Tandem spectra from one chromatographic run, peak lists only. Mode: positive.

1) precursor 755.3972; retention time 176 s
70.026 / 9
86.060 / 11
169.109 / 10
184.086 / 12
201.103 / 16
212.083 / 76
213.085 / 9
226.100 / 13
229.136 / 100
230.096 / 10
230.140 / 15
243.117 / 23
244.112 / 82
245.113 / 13
301.138 / 41
314.159 / 9
343.187 / 10
356.208 / 18
440.244 / 83
441.247 / 22
472.235 / 9
753.451 / 12

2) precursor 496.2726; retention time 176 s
70.026 / 44
86.061 / 7
110.039 / 6
116.040 / 7
120.051 / 9
129.073 / 5
144.075 / 13
155.055 / 9
169.037 / 8
183.054 / 19
183.127 / 100
184.130 / 14
211.124 / 10
215.119 / 18
229.135 / 5
238.101 / 16
245.112 / 6
266.098 / 84
267.102 / 17
351.193 / 77
352.196 / 19
379.190 / 7

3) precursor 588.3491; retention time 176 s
70.026 / 7
95.026 / 6
110.039 / 11
116.040 / 14
122.041 / 22
183.127 / 68
184.130 / 9
211.124 / 63
212.127 / 9
229.136 / 15
235.138 / 41
236.141 / 7
263.135 / 100
264.137 / 18
326.196 / 25
327.199 / 6
344.171 / 8
360.193 / 10
445.287 / 12
473.282 / 24
474.286 / 8
588.349 / 12

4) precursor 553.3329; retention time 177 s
70.026 / 5
155.092 / 4
183.090 / 4
195.092 / 4
200.118 / 26
228.116 / 6
229.137 / 83
230.140 / 12
326.196 / 100
327.199 / 22

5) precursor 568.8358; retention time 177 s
70.026 / 6
129.073 / 6
133.032 / 5
213.067 / 14
226.100 / 19
230.096 / 100
231.098 / 13
339.193 / 13
468.241 / 23
469.245 / 7

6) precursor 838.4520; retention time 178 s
155.056 / 9
183.127 / 12
217.114 / 7
230.096 / 31
245.112 / 12
252.118 / 13
337.213 / 60
338.216 / 12
365.210 / 64
366.213 / 14
399.196 / 5
440.245 / 6
512.283 / 5
577.298 / 9
581.346 / 9
594.325 / 100
595.327 / 34
596.330 / 6
609.340 / 28
610.343 / 10
741.397 / 7
838.451 / 90

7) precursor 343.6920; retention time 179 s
70.026 / 55
112.055 / 26
120.050 / 10
127.057 / 11
140.054 / 7
142.070 / 11
154.072 / 8
155.056 / 20
156.053 / 6
157.083 / 18
169.084 / 50
183.127 / 7
186.113 / 22
197.082 / 39
214.110 / 100
215.113 / 11
217.114 / 16
225.080 / 6
229.137 / 55
230.139 / 6
310.185 / 6
311.171 / 19

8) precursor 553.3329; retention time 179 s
70.026 / 6
126.025 / 4
155.092 / 5
183.090 / 4
195.091 / 5
200.119 / 27
228.116 / 7
229.137 / 88
230.140 / 13
326.196 / 100
327.199 / 23

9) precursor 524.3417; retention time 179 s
70.026 / 14
86.061 / 6
116.040 / 21
120.050 / 8
136.048 / 12
169.109 / 100
170.113 / 13
183.127 / 4
185.142 / 23
197.107 / 65
198.110 / 9
211.124 / 7
213.140 / 23
215.119 / 8
217.114 / 13
233.111 / 11
245.111 / 8
261.108 / 10
263.124 / 7
310.200 / 16
312.179 / 15

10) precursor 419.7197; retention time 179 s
70.026 / 29
120.050 / 6
127.057 / 7
133.032 / 13
155.056 / 60
156.059 / 6
183.127 / 47
184.130 / 6
213.067 / 27
217.114 / 38
218.118 / 6
230.095 / 100
231.098 / 12
240.153 / 16
245.112 / 26
252.118 / 27
337.213 / 54
338.216 / 12
365.209 / 22
366.212 / 5
399.195 / 23
400.199 / 6

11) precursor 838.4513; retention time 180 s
155.056 / 9
183.127 / 13
217.114 / 8
230.095 / 34
245.112 / 13
252.118 / 15
337.213 / 67
338.216 / 13
365.209 / 70
366.213 / 15
399.196 / 6
440.245 / 6
512.284 / 6
577.298 / 10
581.344 / 9
594.324 / 100
595.327 / 33
596.329 / 6
609.339 / 27
610.342 / 10
741.397 / 8
838.450 / 80

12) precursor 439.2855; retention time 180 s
70.026 / 18
86.061 / 13
116.040 / 19
126.025 / 4
183.127 / 100
184.130 / 14
211.124 / 80
212.127 / 11
229.136 / 28
230.140 / 4
324.216 / 9
326.196 / 10

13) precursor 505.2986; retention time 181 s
70.026 / 11
86.061 / 5
136.048 / 33
183.126 / 6
229.136 / 100
230.139 / 15
249.143 / 13

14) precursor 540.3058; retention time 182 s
70.026 / 8
86.061 / 8
141.075 / 7
155.092 / 13
183.090 / 11
183.127 / 5
195.091 / 5
200.118 / 69
201.121 / 9
211.124 / 6
215.119 / 100
216.123 / 14
228.116 / 12
230.096 / 5
308.184 / 14
316.174 / 7
391.227 / 8
409.238 / 11
426.265 / 5
519.291 / 4
537.301 / 13
538.303 / 5

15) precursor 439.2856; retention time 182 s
70.026 / 26
86.060 / 28
116.040 / 29
120.050 / 5
126.026 / 6
169.110 / 4
181.111 / 5
183.127 / 100
184.130 / 14
185.142 / 20
211.124 / 82
212.127 / 11
213.139 / 11
226.099 / 6
229.137 / 40
230.140 / 6
324.218 / 9
326.196 / 19
327.198 / 5
439.285 / 5

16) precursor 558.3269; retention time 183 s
70.026 / 8
126.026 / 6
171.125 / 8
195.091 / 5
199.123 / 4
263.124 / 100
264.127 / 19
360.182 / 92
361.185 / 25

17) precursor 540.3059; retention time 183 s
70.026 / 9
86.061 / 9
141.075 / 6
155.092 / 11
183.090 / 10
183.126 / 6
195.092 / 5
200.118 / 58
201.105 / 6
201.119 / 7
211.125 / 7
215.120 / 100
216.123 / 14
228.116 / 9
308.184 / 14
312.179 / 4
316.175 / 7
391.226 / 7
409.237 / 11
426.265 / 5
537.301 / 12
538.304 / 4

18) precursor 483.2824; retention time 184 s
70.026 / 16
86.061 / 7
126.025 / 4
169.109 / 5
183.127 / 20
195.091 / 5
211.124 / 21
215.119 / 100
216.123 / 13
230.095 / 5
294.169 / 5
308.185 / 16
312.180 / 6
316.174 / 5
391.227 / 9
409.237 / 10
440.245 / 4

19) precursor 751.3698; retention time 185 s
70.026 / 10
136.048 / 18
166.062 / 28
169.109 / 27
197.107 / 31
209.072 / 15
233.111 / 35
261.108 / 57
263.124 / 83
264.127 / 15
326.160 / 60
327.163 / 11
342.171 / 13
343.186 / 15
360.183 / 30
374.163 / 11
392.174 / 13
461.235 / 21
489.231 / 100
490.234 / 31
588.302 / 11
751.369 / 86

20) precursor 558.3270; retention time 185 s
70.026 / 8
126.025 / 5
171.125 / 8
195.091 / 6
199.123 / 4
229.136 / 6
263.124 / 100
264.127 / 20
360.182 / 98
361.185 / 26

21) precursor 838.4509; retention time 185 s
155.056 / 7
183.127 / 9
217.114 / 6
230.096 / 25
245.111 / 9
252.118 / 10
337.213 / 44
338.216 / 9
365.210 / 49
366.213 / 10
399.196 / 4
440.246 / 4
577.298 / 8
581.344 / 7
594.325 / 69
595.327 / 22
596.329 / 5
609.340 / 17
610.344 / 6
741.397 / 5
821.423 / 4
838.451 / 100

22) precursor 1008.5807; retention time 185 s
226.100 / 11
230.096 / 12
325.176 / 10
329.171 / 5
339.192 / 14
438.266 / 12
468.242 / 21
469.244 / 5
567.313 / 36
568.316 / 10
581.329 / 18
582.332 / 6
652.405 / 11
680.400 / 70
681.404 / 24
682.405 / 7
751.476 / 10
779.470 / 100
780.474 / 42
781.476 / 12
1008.580 / 72

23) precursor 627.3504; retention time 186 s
70.026 / 6
127.057 / 6
155.056 / 25
183.127 / 5
217.114 / 22
229.137 / 91
230.140 / 13
245.112 / 17
252.118 / 6
270.130 / 5
286.162 / 42
287.166 / 7
337.213 / 7
383.221 / 100
384.224 / 25
399.196 / 5
530.295 / 9
627.350 / 16

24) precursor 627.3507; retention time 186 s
70.026 / 6
127.057 / 6
155.056 / 25
183.127 / 4
217.114 / 23
218.118 / 4
229.137 / 94
230.140 / 13
245.112 / 18
252.118 / 5
270.130 / 5
286.163 / 42
287.166 / 7
337.213 / 7
383.221 / 100
384.224 / 25
399.195 / 5
530.295 / 10
627.351 / 16

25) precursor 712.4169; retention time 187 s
141.075 / 3
181.074 / 1
183.101 / 5
183.126 / 1
211.124 / 1
217.115 / 2
223.100 / 4
229.137 / 11
230.140 / 1
244.112 / 2
245.111 / 1
292.164 / 2
320.160 / 4
326.196 / 3
344.171 / 2
439.240 / 10
440.244 / 3
467.235 / 3
599.329 / 8
600.335 / 2
695.390 / 2
712.416 / 100

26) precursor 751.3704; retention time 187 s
70.026 / 11
166.062 / 14
169.109 / 16
197.108 / 15
199.087 / 15
217.114 / 27
227.084 / 36
229.100 / 12
229.136 / 13
233.110 / 15
244.113 / 13
245.110 / 17
261.107 / 26
263.124 / 39
326.160 / 30
343.187 / 15
344.172 / 100
360.183 / 17
489.231 / 44
490.233 / 14
588.302 / 26
751.370 / 31

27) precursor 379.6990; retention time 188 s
70.026 / 35
72.042 / 23
102.022 / 9
118.056 / 19
120.050 / 18
141.075 / 9
143.091 / 28
169.073 / 16
169.109 / 11
171.089 / 22
183.090 / 17
197.107 / 8
199.087 / 35
217.114 / 100
218.117 / 15
227.084 / 43
229.100 / 23
245.111 / 55
246.114 / 10
268.150 / 28
326.160 / 10
344.172 / 24

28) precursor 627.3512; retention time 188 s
70.026 / 9
120.051 / 6
127.057 / 8
155.056 / 30
183.126 / 9
217.114 / 31
218.118 / 9
229.137 / 100
230.140 / 14
245.112 / 23
246.115 / 6
252.118 / 7
286.162 / 44
287.166 / 7
337.213 / 11
360.182 / 6
365.209 / 7
383.221 / 95
384.224 / 24
399.195 / 5
530.295 / 11
627.350 / 16

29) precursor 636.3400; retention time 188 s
70.026 / 10
86.061 / 4
116.040 / 13
120.051 / 16
136.048 / 10
183.127 / 12
196.051 / 6
211.124 / 10
229.136 / 7
233.111 / 100
233.147 / 16
234.114 / 17
244.112 / 10
245.113 / 4
261.108 / 61
261.144 / 14
262.111 / 12
279.120 / 19
309.143 / 5
358.202 / 5
376.178 / 26
377.181 / 7

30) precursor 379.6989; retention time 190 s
70.026 / 50
72.043 / 25
118.056 / 23
120.050 / 25
143.091 / 22
147.050 / 16
169.073 / 17
169.110 / 22
171.089 / 24
183.090 / 17
185.142 / 19
197.107 / 13
199.087 / 36
213.140 / 14
217.114 / 100
218.118 / 18
227.084 / 48
229.100 / 25
244.112 / 30
245.112 / 56
268.151 / 26
344.171 / 20

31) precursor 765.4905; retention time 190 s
147.050 / 8
155.056 / 18
169.110 / 12
183.127 / 7
211.124 / 10
213.140 / 16
229.137 / 77
230.096 / 8
230.140 / 11
244.112 / 100
245.114 / 15
302.137 / 7
310.200 / 11
326.233 / 7
337.213 / 11
365.209 / 9
423.291 / 9
440.245 / 24
522.363 / 8
530.295 / 19
531.299 / 6
594.324 / 11

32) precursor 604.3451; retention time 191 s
110.040 / 16
116.040 / 14
138.038 / 10
164.021 / 14
166.037 / 100
167.040 / 9
183.127 / 58
184.130 / 8
211.124 / 61
212.127 / 9
229.136 / 16
249.118 / 16
251.134 / 23
261.119 / 20
277.115 / 17
279.131 / 69
280.133 / 12
326.196 / 28
346.177 / 9
376.190 / 25
489.278 / 19
604.344 / 8

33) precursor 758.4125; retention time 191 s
70.026 / 7
183.126 / 5
199.087 / 9
211.125 / 7
215.120 / 7
217.114 / 19
227.084 / 29
229.100 / 6
229.136 / 20
245.111 / 15
268.151 / 8
326.160 / 4
344.172 / 100
345.174 / 17
387.231 / 4
415.227 / 4
456.276 / 5
491.247 / 7
588.302 / 33
589.306 / 12
756.406 / 15
758.415 / 17

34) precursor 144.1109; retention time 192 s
74.022 / 84
144.111 / 100

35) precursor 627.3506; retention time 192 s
70.026 / 7
127.057 / 7
155.056 / 28
183.127 / 7
217.114 / 22
229.137 / 100
230.140 / 13
245.111 / 18
252.118 / 7
270.130 / 6
286.162 / 45
287.165 / 7
337.212 / 9
365.209 / 5
383.220 / 97
384.224 / 25
399.195 / 5
530.295 / 10
627.350 / 28

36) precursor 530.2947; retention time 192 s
70.026 / 12
116.040 / 4
120.051 / 9
127.057 / 33
155.055 / 46
156.059 / 5
183.127 / 6
229.136 / 100
230.139 / 15
284.124 / 7
302.138 / 5

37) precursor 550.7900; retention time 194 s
70.026 / 9
133.032 / 6
136.047 / 20
155.056 / 13
183.127 / 15
213.067 / 14
217.114 / 13
230.095 / 100
231.098 / 13
235.126 / 17
240.153 / 4
245.111 / 11
252.118 / 11
263.123 / 10
337.213 / 36
338.216 / 8
365.209 / 26
366.212 / 7
399.195 / 8

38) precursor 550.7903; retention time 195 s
70.026 / 10
133.032 / 6
136.048 / 20
155.056 / 14
183.127 / 16
213.067 / 15
217.114 / 13
230.095 / 100
231.099 / 13
235.127 / 18
240.154 / 5
245.112 / 12
252.118 / 12
263.123 / 10
337.213 / 36
338.216 / 9
365.209 / 26
366.213 / 6
399.196 / 8

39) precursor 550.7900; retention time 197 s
70.026 / 13
133.032 / 6
136.048 / 23
155.056 / 16
183.127 / 18
211.124 / 5
213.067 / 16
215.120 / 7
217.114 / 17
229.136 / 5
230.095 / 100
231.095 / 13
235.126 / 20
240.153 / 5
245.111 / 14
252.118 / 13
263.123 / 11
337.213 / 41
338.215 / 9
365.209 / 27
366.213 / 7
399.195 / 8

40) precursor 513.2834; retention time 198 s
70.026 / 55
116.040 / 26
120.050 / 32
169.109 / 40
171.126 / 34
197.107 / 37
199.087 / 59
217.114 / 44
227.084 / 67
229.101 / 34
229.137 / 24
245.101 / 100
283.114 / 60
342.172 / 62
344.172 / 60
358.203 / 32
427.264 / 33
441.244 / 24
455.262 / 76
456.265 / 23
472.288 / 31
486.267 / 24

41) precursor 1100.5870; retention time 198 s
217.115 / 10
230.096 / 14
245.110 / 12
263.124 / 11
337.213 / 38
360.184 / 11
365.210 / 71
366.213 / 14
583.325 / 18
594.325 / 95
595.313 / 100
596.315 / 30
609.340 / 23
827.435 / 27
828.439 / 15
838.451 / 33
839.441 / 37
840.441 / 17
871.477 / 26
872.479 / 13
1097.614 / 10
1100.586 / 73

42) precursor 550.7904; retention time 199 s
70.026 / 31
120.050 / 18
136.048 / 34
144.075 / 22
155.056 / 24
171.089 / 23
183.126 / 36
211.124 / 18
213.067 / 17
213.104 / 24
215.119 / 28
217.114 / 31
229.136 / 27
230.095 / 72
231.080 / 100
235.126 / 28
245.098 / 88
263.124 / 20
337.213 / 56
342.171 / 28
365.210 / 41
455.260 / 26

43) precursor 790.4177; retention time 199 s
70.026 / 6
120.050 / 11
136.048 / 9
155.056 / 14
217.114 / 7
229.137 / 69
230.140 / 8
233.111 / 18
245.112 / 11
261.108 / 21
286.163 / 31
337.213 / 6
383.221 / 100
384.224 / 22
390.174 / 6
408.185 / 9
505.242 / 5
530.295 / 15
531.299 / 6
562.264 / 6
627.350 / 6
790.417 / 78

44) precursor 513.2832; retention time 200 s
70.026 / 30
116.039 / 30
120.050 / 6
171.125 / 10
183.127 / 7
197.106 / 5
199.087 / 10
215.120 / 5
217.114 / 8
227.084 / 13
229.137 / 13
239.122 / 8
244.113 / 7
245.099 / 31
255.117 / 16
283.115 / 100
284.118 / 13
342.170 / 13
344.171 / 10
427.263 / 6
455.260 / 15
472.288 / 7

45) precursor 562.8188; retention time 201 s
70.026 / 17
118.056 / 15
120.050 / 17
171.125 / 69
199.087 / 54
199.123 / 25
217.114 / 17
227.084 / 73
229.100 / 25
245.111 / 27
292.152 / 18
326.160 / 21
342.171 / 43
344.172 / 100
345.175 / 19
358.203 / 15
427.265 / 22
455.261 / 62
456.264 / 21
472.287 / 33
486.267 / 17
555.329 / 21

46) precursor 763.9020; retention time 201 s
147.050 / 14
217.114 / 5
227.084 / 5
244.112 / 100
245.114 / 18
263.123 / 5
326.197 / 5
337.213 / 8
365.209 / 10
609.340 / 6
656.327 / 14
657.328 / 6

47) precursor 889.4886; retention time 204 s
217.114 / 10
229.137 / 28
235.127 / 4
245.112 / 10
263.124 / 9
286.163 / 12
360.183 / 8
383.221 / 100
384.224 / 21
399.196 / 6
530.296 / 5
627.351 / 36
628.354 / 14
889.488 / 22

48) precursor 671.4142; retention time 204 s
120.050 / 6
195.091 / 4
217.114 / 10
245.111 / 13
279.156 / 9
342.171 / 5
360.183 / 8
376.215 / 22
377.218 / 5
473.272 / 100
474.275 / 31
475.277 / 4

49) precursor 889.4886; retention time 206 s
217.114 / 10
229.137 / 30
235.127 / 4
245.112 / 11
263.124 / 9
286.163 / 13
360.183 / 8
383.221 / 100
384.224 / 21
399.196 / 6
530.295 / 5
627.351 / 34
628.354 / 13
889.487 / 19

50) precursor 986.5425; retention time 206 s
183.127 / 4
211.124 / 5
217.115 / 7
245.112 / 9
263.124 / 7
326.197 / 5
337.213 / 26
338.216 / 5
360.183 / 8
365.210 / 53
366.213 / 10
383.221 / 8
399.196 / 6
480.278 / 100
481.281 / 25
609.340 / 11
627.352 / 8
724.406 / 33
725.410 / 14
871.477 / 10
872.480 / 5
986.542 / 60

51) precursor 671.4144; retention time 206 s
120.051 / 6
171.125 / 4
195.092 / 4
217.114 / 11
245.111 / 13
279.157 / 9
342.171 / 5
360.183 / 8
376.215 / 21
377.218 / 5
473.271 / 100
474.275 / 32
475.277 / 5

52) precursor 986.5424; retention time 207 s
183.127 / 5
211.124 / 5
217.114 / 9
245.112 / 10
252.118 / 5
263.124 / 8
326.196 / 5
337.213 / 30
338.216 / 6
360.183 / 8
365.210 / 59
366.213 / 12
383.221 / 7
399.195 / 6
480.278 / 100
481.281 / 26
609.340 / 12
627.350 / 7
724.406 / 32
725.409 / 13
871.477 / 10
986.542 / 52

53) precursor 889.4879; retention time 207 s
155.056 / 4
217.114 / 11
229.137 / 39
230.139 / 5
235.127 / 5
244.112 / 5
245.111 / 12
263.123 / 9
286.163 / 13
326.196 / 5
360.183 / 8
383.221 / 100
384.224 / 22
399.196 / 6
530.294 / 5
627.350 / 32
628.354 / 12
889.487 / 17

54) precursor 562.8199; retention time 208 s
70.026 / 36
118.055 / 21
120.050 / 25
171.125 / 77
183.127 / 20
199.087 / 59
199.123 / 34
217.114 / 29
227.085 / 81
229.100 / 30
229.136 / 42
230.096 / 25
244.112 / 45
245.110 / 45
326.160 / 22
342.171 / 46
344.171 / 100
345.174 / 21
427.266 / 24
455.260 / 63
456.263 / 24
472.286 / 24

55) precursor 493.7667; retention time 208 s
70.026 / 31
116.040 / 100
120.050 / 9
136.048 / 66
142.095 / 15
155.056 / 41
183.127 / 46
211.125 / 9
217.114 / 39
229.136 / 24
235.126 / 45
236.129 / 9
240.153 / 13
245.111 / 40
252.118 / 22
263.123 / 19
337.213 / 59
338.216 / 16
365.209 / 36
399.196 / 38
400.198 / 11
480.277 / 13

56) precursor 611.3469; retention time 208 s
70.026 / 11
86.060 / 6
116.040 / 8
120.050 / 6
148.034 / 5
169.109 / 11
197.107 / 19
201.102 / 9
212.083 / 6
229.137 / 8
245.096 / 100
246.100 / 15
296.184 / 20
342.171 / 13
355.151 / 5
395.257 / 11
455.259 / 13
456.264 / 5
472.287 / 5
492.314 / 6
583.323 / 22
584.324 / 8

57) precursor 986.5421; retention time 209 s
183.127 / 6
211.124 / 8
217.115 / 7
229.136 / 7
245.111 / 10
263.123 / 9
326.196 / 7
337.213 / 31
360.183 / 10
365.209 / 59
366.212 / 12
399.195 / 7
480.278 / 100
481.281 / 25
482.292 / 23
483.294 / 6
609.340 / 13
724.405 / 32
725.409 / 12
726.417 / 10
871.475 / 11
986.541 / 52

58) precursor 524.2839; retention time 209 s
70.026 / 14
130.036 / 28
155.035 / 27
169.052 / 69
170.055 / 9
181.074 / 48
197.050 / 13
215.119 / 94
216.123 / 11
225.120 / 53
226.125 / 17
229.137 / 10
266.113 / 34
282.146 / 80
283.150 / 17
310.142 / 100
311.145 / 24
395.221 / 58
396.224 / 16
411.196 / 40
412.197 / 12
524.284 / 10

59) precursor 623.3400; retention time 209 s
70.026 / 19
116.039 / 7
167.057 / 11
169.109 / 9
183.127 / 12
212.083 / 33
229.136 / 100
230.139 / 14
281.135 / 21
309.133 / 21
331.943 / 12
351.950 / 8
393.963 / 18
395.186 / 8
413.972 / 13
415.965 / 13
455.983 / 18
475.990 / 20
477.985 / 30
540.004 / 93
541.008 / 10
558.014 / 29

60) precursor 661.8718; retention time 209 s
70.026 / 15
86.061 / 13
116.040 / 21
147.050 / 15
183.127 / 20
211.124 / 24
215.120 / 20
217.113 / 16
227.085 / 17
229.137 / 90
230.096 / 37
230.139 / 15
244.112 / 71
245.097 / 100
246.101 / 15
263.123 / 26
326.197 / 26
360.183 / 39
361.185 / 16
383.221 / 36
397.238 / 14
583.324 / 21

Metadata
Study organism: Skin microbe isolates
Acquired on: impact HD
Study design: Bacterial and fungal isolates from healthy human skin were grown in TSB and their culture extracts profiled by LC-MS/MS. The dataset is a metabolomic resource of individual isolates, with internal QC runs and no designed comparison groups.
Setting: human skin isolate
Extract: SPE HLB, 100% MeOH elution
Medium: TSB
Material: culture extract of skin isolate
Dataset: Human Skin Microbiome Isolates
Keywords: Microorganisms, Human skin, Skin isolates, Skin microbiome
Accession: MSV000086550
